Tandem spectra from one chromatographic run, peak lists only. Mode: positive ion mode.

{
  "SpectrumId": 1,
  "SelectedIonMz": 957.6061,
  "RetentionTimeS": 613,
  "mz": [957.6091, 480.5475, 158.9594, 659.3630, 870.8143, 485.3217, 955.8499, 321.2510, 955.6332, 226.9626],
  "int": [100, 22, 16, 15, 10, 10, 10, 9, 9, 9]
}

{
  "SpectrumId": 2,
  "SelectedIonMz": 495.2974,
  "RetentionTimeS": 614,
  "mz": [495.2996, 226.9496, 362.9280, 492.5466, 493.3875, 288.9177, 480.4597, 493.4661, 438.3134, 493.3117],
  "int": [100, 4, 1, 1, 1, 1, 1, 1, 1, 1]
}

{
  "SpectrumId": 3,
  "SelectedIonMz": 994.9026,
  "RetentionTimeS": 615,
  "mz": [522.5971, 523.5977, 524.6134, 994.9052, 226.9518, 628.5801, 792.6562, 535.1567, 339.2804, 451.3740],
  "int": [100, 28, 11, 9, 6, 5, 5, 5, 5, 5]
}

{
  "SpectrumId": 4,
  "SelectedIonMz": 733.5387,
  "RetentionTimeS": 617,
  "mz": [733.5444, 666.5555, 226.9495, 430.9164, 522.5988, 663.5075, 730.5469, 730.6054, 688.7883, 729.4813],
  "int": [100, 4, 3, 3, 3, 2, 2, 2, 2, 2]
}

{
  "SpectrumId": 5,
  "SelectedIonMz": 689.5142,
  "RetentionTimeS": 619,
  "mz": [689.5177, 686.4445, 544.4489, 674.4470, 174.0761, 685.5673, 638.4984, 687.6347, 182.1641, 540.4484],
  "int": [100, 5, 5, 5, 5, 5, 4, 4, 4, 4]
}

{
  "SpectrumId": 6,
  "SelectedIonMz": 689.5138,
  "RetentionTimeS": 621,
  "mz": [689.5193, 226.9522, 687.5566, 668.1355, 236.2420, 403.1521, 686.5453, 254.1678, 385.0645, 556.8632],
  "int": [100, 3, 3, 3, 2, 2, 2, 2, 2, 2]
}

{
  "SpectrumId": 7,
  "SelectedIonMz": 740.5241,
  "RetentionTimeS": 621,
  "mz": [740.5337, 564.4944, 738.6516, 226.9485, 724.5674, 565.5016, 527.9273, 203.9957, 423.3034, 690.2629],
  "int": [100, 31, 16, 14, 13, 11, 10, 10, 9, 9]
}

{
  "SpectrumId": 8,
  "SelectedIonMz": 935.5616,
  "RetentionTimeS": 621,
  "mz": [935.5706, 933.5546, 655.3217, 677.3110, 771.4957, 226.9586, 591.5080, 803.5757, 257.2391, 313.2690],
  "int": [100, 39, 15, 12, 12, 11, 11, 10, 10, 10]
}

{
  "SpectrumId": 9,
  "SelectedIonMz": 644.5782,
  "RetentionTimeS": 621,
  "mz": [644.5832, 317.2188, 362.9270, 359.2159, 226.9424, 642.4115, 164.0058, 642.3495, 467.3581, 262.9010],
  "int": [100, 99, 69, 68, 60, 56, 55, 52, 51, 50]
}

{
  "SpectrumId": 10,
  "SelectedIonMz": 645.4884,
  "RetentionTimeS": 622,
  "mz": [645.4915, 626.5723, 641.5803, 479.3963, 627.5744, 643.5513, 158.9827, 442.8759, 252.2769, 331.1521],
  "int": [100, 9, 5, 4, 4, 4, 4, 4, 3, 3]
}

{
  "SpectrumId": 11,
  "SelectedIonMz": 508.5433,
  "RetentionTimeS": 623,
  "mz": [508.5491, 256.2635, 506.3711, 226.9528, 505.3421, 177.1118, 166.0513, 462.1790, 455.7234, 257.2709],
  "int": [100, 16, 15, 14, 14, 11, 10, 10, 10, 10]
}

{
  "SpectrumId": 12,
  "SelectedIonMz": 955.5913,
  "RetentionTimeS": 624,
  "mz": [955.5945, 226.9491, 815.5221, 569.3857, 952.7000, 176.0298, 301.2189, 891.5956, 699.4042, 827.4090],
  "int": [100, 14, 12, 8, 8, 8, 8, 8, 8, 8]
}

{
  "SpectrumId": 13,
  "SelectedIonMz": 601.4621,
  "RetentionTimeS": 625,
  "mz": [601.4657, 226.9499, 362.9286, 599.4924, 599.8716, 599.5325, 599.3303, 330.2567, 598.4905, 599.4449],
  "int": [100, 4, 4, 3, 3, 2, 2, 2, 2, 2]
}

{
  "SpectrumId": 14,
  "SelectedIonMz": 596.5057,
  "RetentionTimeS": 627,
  "mz": [596.5040, 226.9482, 362.9249, 562.3707, 593.4752, 158.9634, 579.4798, 294.9407, 340.3598, 495.5683],
  "int": [100, 69, 66, 55, 49, 46, 45, 44, 44, 44]
}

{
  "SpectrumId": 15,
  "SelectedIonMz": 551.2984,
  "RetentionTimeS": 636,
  "mz": [551.3027, 508.3398, 523.3052, 532.5154, 509.3181, 449.2391, 435.2112, 158.9619, 230.0391, 450.2419],
  "int": [100, 15, 9, 7, 7, 7, 6, 6, 5, 5]
}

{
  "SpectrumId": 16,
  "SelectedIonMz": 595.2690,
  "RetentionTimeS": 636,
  "mz": [595.2739, 535.2720, 536.2676, 592.4108, 593.5378, 226.9494, 461.2447, 184.8885, 592.5218, 591.9006],
  "int": [100, 50, 32, 20, 16, 14, 14, 13, 13, 12]
}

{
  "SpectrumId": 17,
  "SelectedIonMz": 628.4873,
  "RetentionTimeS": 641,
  "mz": [560.5018, 561.4971, 500.2734, 558.4499, 565.4611, 628.4876, 562.5272, 200.1669, 311.2913, 394.8694],
  "int": [100, 75, 12, 12, 12, 11, 10, 10, 10, 10]
}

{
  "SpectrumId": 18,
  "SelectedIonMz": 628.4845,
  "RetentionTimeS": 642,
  "mz": [560.5002, 561.5048, 626.8833, 562.5096, 566.4377, 360.2447, 603.6609, 166.0921, 561.4362, 626.5494],
  "int": [100, 34, 11, 10, 8, 8, 7, 7, 7, 7]
}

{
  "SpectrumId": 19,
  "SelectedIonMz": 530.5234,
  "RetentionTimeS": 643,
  "mz": [530.5247, 226.9502, 430.9159, 158.9625, 528.5220, 473.3669, 298.1805, 276.2327, 362.9242, 461.2553],
  "int": [100, 34, 12, 12, 11, 9, 8, 8, 8, 8]
}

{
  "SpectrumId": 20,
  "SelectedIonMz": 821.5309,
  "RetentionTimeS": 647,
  "mz": [753.5480, 754.5520, 755.5524, 226.9548, 775.5275, 818.6055, 817.5007, 755.3665, 158.9597, 248.0830],
  "int": [100, 40, 30, 20, 19, 17, 16, 12, 10, 10]
}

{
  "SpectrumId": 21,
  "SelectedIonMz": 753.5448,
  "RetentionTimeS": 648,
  "mz": [753.5494, 751.5327, 711.3762, 709.3795, 226.9464, 710.3868, 423.2668, 749.6095, 497.3246, 734.5854],
  "int": [100, 3, 2, 2, 2, 1, 1, 1, 1, 1]
}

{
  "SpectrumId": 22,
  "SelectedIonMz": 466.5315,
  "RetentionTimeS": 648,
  "mz": [466.5344, 463.4541, 100.1314, 243.2864, 447.3612, 462.0027, 350.1601, 401.3010, 271.2596, 400.3905],
  "int": [100, 4, 3, 3, 2, 2, 2, 2, 2, 2]
}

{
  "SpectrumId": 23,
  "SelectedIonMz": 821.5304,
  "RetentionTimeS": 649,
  "mz": [753.5483, 754.5541, 467.5437, 818.6046, 819.6494, 819.4987, 821.5311, 757.3902, 819.6003, 459.3679],
  "int": [100, 63, 17, 15, 15, 14, 12, 12, 12, 11]
}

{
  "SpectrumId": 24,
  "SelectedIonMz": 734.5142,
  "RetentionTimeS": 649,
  "mz": [734.5198, 558.4888, 430.9132, 226.9519, 559.4902, 401.2846, 732.8243, 732.4055, 331.2847, 522.6011],
  "int": [100, 30, 25, 13, 13, 11, 11, 10, 10, 9]
}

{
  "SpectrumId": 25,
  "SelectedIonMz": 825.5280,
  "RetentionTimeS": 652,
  "mz": [825.5332, 753.5494, 754.5529, 755.5509, 226.9520, 823.5895, 823.6449, 511.2904, 822.6525, 387.0874],
  "int": [100, 25, 20, 18, 15, 11, 9, 9, 9, 8]
}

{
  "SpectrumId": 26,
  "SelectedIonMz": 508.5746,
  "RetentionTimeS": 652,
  "mz": [505.3790, 506.3463, 142.9382, 442.2946, 505.3492, 374.6910, 308.2896, 257.3088, 269.7180, 490.5416],
  "int": [100, 89, 77, 73, 53, 48, 46, 43, 43, 41]
}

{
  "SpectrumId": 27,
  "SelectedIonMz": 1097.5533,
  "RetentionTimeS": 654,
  "mz": [961.5853, 962.5879, 963.5891, 964.5922, 961.7685, 745.3204, 412.1688, 659.3721, 226.9492, 623.2403],
  "int": [100, 53, 19, 8, 6, 5, 5, 5, 5, 4]
}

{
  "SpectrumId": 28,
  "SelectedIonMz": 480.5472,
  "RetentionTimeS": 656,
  "mz": [480.5494, 441.2939, 442.2974, 148.1168, 380.3740, 256.1819, 257.3044, 407.7382, 406.4691, 478.4959],
  "int": [100, 39, 8, 6, 6, 5, 5, 5, 5, 5]
}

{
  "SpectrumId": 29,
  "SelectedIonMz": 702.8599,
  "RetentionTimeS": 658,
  "mz": [430.9142, 226.9498, 498.8983, 362.9228, 637.4312, 570.4500, 158.9613, 636.4211, 566.8896, 526.5186],
  "int": [100, 57, 41, 36, 22, 21, 20, 19, 17, 17]
}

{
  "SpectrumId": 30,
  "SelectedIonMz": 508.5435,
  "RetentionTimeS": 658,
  "mz": [284.2916, 442.2938, 226.9475, 506.5598, 371.1811, 326.3333, 506.4519, 226.1566, 506.3415, 105.0763],
  "int": [100, 75, 65, 59, 48, 44, 41, 39, 39, 38]
}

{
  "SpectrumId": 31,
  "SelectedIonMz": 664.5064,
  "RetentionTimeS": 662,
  "mz": [664.5109, 226.9494, 661.4572, 661.5771, 661.5071, 380.3295, 382.3622, 662.7664, 430.9099, 482.3200],
  "int": [100, 12, 9, 7, 7, 5, 5, 5, 5, 5]
}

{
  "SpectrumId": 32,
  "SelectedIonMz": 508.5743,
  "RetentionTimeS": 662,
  "mz": [508.5804, 226.9517, 284.3008, 506.3535, 256.2638, 506.3980, 437.3740, 157.1035, 314.1782, 277.7993],
  "int": [100, 19, 15, 15, 14, 14, 9, 9, 9, 9]
}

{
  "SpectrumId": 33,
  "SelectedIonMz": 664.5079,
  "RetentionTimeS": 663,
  "mz": [664.5110, 226.9513, 362.9243, 662.5776, 661.4648, 430.9050, 662.4444, 661.5310, 662.5292, 294.9393],
  "int": [100, 22, 16, 14, 11, 10, 10, 9, 9, 9]
}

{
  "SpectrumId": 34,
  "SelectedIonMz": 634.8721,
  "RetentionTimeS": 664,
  "mz": [226.9521, 362.9260, 430.9138, 158.9635, 396.2173, 631.6160, 498.8900, 632.3815, 253.1212, 575.4495],
  "int": [100, 96, 71, 60, 35, 34, 33, 29, 25, 25]
}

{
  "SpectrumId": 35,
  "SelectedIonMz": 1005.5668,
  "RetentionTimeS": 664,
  "mz": [937.5870, 938.5901, 939.5958, 659.3461, 1005.5668, 1003.7639, 940.5965, 786.8312, 960.5729, 659.2492],
  "int": [100, 65, 20, 11, 11, 7, 6, 6, 6, 6]
}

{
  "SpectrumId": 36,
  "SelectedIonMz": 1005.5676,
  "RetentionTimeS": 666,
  "mz": [937.5864, 938.5894, 939.5925, 1005.5673, 940.6005, 586.5368, 430.9021, 660.3699, 702.8654, 681.3437],
  "int": [100, 44, 21, 9, 8, 7, 7, 7, 6, 5]
}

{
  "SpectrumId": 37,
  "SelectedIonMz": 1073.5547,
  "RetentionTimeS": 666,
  "mz": [937.5836, 938.5874, 226.9467, 939.5976, 606.5253, 838.8940, 983.7693, 217.1320, 724.5416, 430.9109],
  "int": [100, 67, 23, 18, 11, 11, 11, 11, 11, 10]
}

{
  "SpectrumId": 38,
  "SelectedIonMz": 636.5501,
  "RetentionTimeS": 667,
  "mz": [636.5557, 226.9502, 430.9139, 362.9273, 633.4219, 158.9626, 633.5225, 498.9059, 476.2984, 634.5458],
  "int": [100, 66, 52, 51, 19, 16, 13, 13, 12, 12]
}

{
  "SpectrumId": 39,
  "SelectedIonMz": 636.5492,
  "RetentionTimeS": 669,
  "mz": [636.5551, 430.9121, 362.9251, 634.3945, 226.9538, 633.4617, 633.4167, 634.4262, 634.5089, 498.9011],
  "int": [100, 29, 28, 21, 18, 11, 10, 9, 8, 8]
}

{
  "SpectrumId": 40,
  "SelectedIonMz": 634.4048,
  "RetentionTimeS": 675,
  "mz": [634.4088, 226.9514, 430.9176, 362.9270, 394.1946, 632.5350, 616.4507, 631.4684, 378.1734, 632.5882],
  "int": [100, 69, 56, 36, 28, 24, 19, 17, 17, 16]
}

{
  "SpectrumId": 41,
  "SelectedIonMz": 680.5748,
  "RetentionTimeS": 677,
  "mz": [680.5777, 678.4384, 677.4572, 677.5659, 146.1169, 495.3274, 189.0511, 282.1451, 452.0888, 542.4903],
  "int": [100, 86, 20, 17, 16, 13, 12, 12, 12, 12]
}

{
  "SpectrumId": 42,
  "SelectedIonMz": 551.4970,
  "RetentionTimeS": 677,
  "mz": [497.2786, 498.2786, 551.4918, 549.4058, 441.2158, 534.5291, 385.1478, 533.4836, 484.5517, 237.1834],
  "int": [100, 62, 35, 22, 19, 11, 10, 9, 8, 8]
}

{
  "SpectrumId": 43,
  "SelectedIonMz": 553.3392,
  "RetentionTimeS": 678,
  "mz": [497.2800, 498.2829, 551.5018, 499.2893, 441.2157, 551.3737, 553.3447, 550.6269, 535.5279, 551.6313],
  "int": [100, 31, 11, 8, 3, 3, 3, 3, 3, 3]
}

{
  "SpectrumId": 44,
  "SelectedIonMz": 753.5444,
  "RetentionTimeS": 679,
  "mz": [753.5480, 710.3734, 751.5224, 226.9545, 711.3778, 709.3867, 362.9305, 712.3941, 750.6072, 749.6038],
  "int": [100, 3, 2, 2, 2, 2, 1, 1, 1, 1]
}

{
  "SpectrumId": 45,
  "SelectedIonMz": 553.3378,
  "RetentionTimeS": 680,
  "mz": [497.2781, 498.2793, 551.5001, 551.3784, 441.2200, 550.6334, 441.2877, 551.3064, 264.2668, 550.4176],
  "int": [100, 29, 28, 17, 16, 15, 15, 14, 13, 11]
}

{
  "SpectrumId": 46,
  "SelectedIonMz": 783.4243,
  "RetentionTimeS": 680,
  "mz": [783.4264, 555.2101, 780.5397, 780.4922, 779.5248, 650.4310, 781.5214, 646.4100, 779.4714, 331.2309],
  "int": [100, 14, 11, 11, 10, 9, 9, 9, 9, 8]
}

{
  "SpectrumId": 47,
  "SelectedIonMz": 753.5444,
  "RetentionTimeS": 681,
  "mz": [753.5449, 711.3738, 749.6331, 750.4913, 751.4393, 751.5190, 709.3739, 710.3719, 683.4476, 685.4451],
  "int": [100, 2, 1, 1, 1, 1, 1, 1, 1, 1]
}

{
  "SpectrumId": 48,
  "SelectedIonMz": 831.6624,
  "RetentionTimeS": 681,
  "mz": [831.6656, 729.5611, 829.6439, 520.3636, 730.5647, 603.4612, 617.4725, 207.0989, 828.5960, 158.9616],
  "int": [100, 38, 23, 21, 18, 16, 16, 14, 13, 13]
}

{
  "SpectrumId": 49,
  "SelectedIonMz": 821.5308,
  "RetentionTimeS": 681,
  "mz": [753.5457, 754.5461, 818.5886, 755.5460, 819.6304, 158.9606, 653.4432, 497.3046, 473.3246, 621.4152],
  "int": [100, 56, 14, 14, 11, 9, 8, 8, 7, 7]
}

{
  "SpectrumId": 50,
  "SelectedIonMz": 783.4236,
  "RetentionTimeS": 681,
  "mz": [783.4263, 555.2097, 583.2551, 527.1861, 226.9481, 647.4156, 778.6574, 650.4338, 557.2233, 288.9948],
  "int": [100, 43, 23, 19, 19, 15, 14, 13, 11, 11]
}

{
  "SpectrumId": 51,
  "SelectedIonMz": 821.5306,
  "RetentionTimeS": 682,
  "mz": [753.5460, 754.5477, 819.6083, 755.5576, 821.5247, 226.9524, 629.4371, 737.5348, 576.3747, 621.4088],
  "int": [100, 92, 17, 14, 14, 13, 13, 12, 10, 10]
}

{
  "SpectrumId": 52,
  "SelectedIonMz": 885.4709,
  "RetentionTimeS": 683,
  "mz": [885.4773, 753.5478, 881.6747, 583.2510, 754.5411, 883.6882, 881.6016, 882.6649, 882.6136, 681.4586],
  "int": [100, 42, 23, 22, 15, 14, 14, 13, 13, 12]
}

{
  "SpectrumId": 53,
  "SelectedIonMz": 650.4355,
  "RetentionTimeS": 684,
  "mz": [650.4407, 647.4355, 648.4293, 395.1799, 447.8935, 438.2280, 587.4227, 396.2187, 396.1868, 255.1968],
  "int": [100, 43, 39, 15, 14, 12, 12, 11, 10, 9]
}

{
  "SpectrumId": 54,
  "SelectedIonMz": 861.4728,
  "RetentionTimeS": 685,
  "mz": [861.4782, 858.6894, 857.6873, 859.4643, 859.6912, 584.2597, 226.9494, 583.2496, 341.2091, 430.9135],
  "int": [100, 57, 41, 35, 22, 21, 20, 16, 15, 13]
}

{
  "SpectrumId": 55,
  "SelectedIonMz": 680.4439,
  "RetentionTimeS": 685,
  "mz": [680.4475, 678.4365, 677.5226, 164.1077, 264.0897, 637.4146, 205.1145, 677.4595, 105.0378, 267.1844],
  "int": [100, 29, 21, 12, 12, 11, 11, 11, 11, 11]
}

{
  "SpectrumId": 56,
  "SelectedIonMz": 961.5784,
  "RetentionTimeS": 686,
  "mz": [961.5812, 958.5408, 707.3749, 298.1905, 400.3074, 754.5718, 912.4800, 871.4284, 257.8745, 165.1266],
  "int": [100, 69, 63, 62, 59, 58, 57, 54, 53, 52]
}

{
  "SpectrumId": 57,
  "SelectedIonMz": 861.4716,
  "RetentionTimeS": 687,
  "mz": [861.4757, 583.2552, 857.6852, 637.4862, 605.2325, 858.6899, 441.2990, 859.6962, 859.4628, 638.4908],
  "int": [100, 28, 28, 24, 21, 20, 12, 12, 12, 11]
}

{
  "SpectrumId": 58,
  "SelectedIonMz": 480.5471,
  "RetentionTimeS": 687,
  "mz": [480.5504, 371.1592, 477.2706, 256.3017, 243.2793, 298.3109, 477.3855, 478.4242, 441.2982],
  "int": [100, 6, 6, 5, 5, 5, 5, 4, 3]
}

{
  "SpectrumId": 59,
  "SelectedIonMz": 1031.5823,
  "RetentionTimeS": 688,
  "mz": [963.6033, 964.6010, 965.6104, 966.6202, 659.3645, 494.5670, 862.5015, 801.5546, 461.1054, 188.9855],
  "int": [100, 42, 28, 22, 11, 10, 9, 9, 8, 7]
}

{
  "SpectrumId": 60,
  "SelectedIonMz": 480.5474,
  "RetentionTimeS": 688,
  "mz": [480.5494, 256.2598, 477.4310, 441.2936, 376.2534, 439.1322, 228.2724, 256.3012, 318.2982, 242.2838],
  "int": [100, 15, 9, 8, 7, 7, 7, 7, 6, 6]
}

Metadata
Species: Cyanobacteria
Mass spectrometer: maXis
Preparation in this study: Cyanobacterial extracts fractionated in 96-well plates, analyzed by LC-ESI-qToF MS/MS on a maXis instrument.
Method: LC-ESI-qToF MS/MS, maXis
Dataset: Cyanobacteria
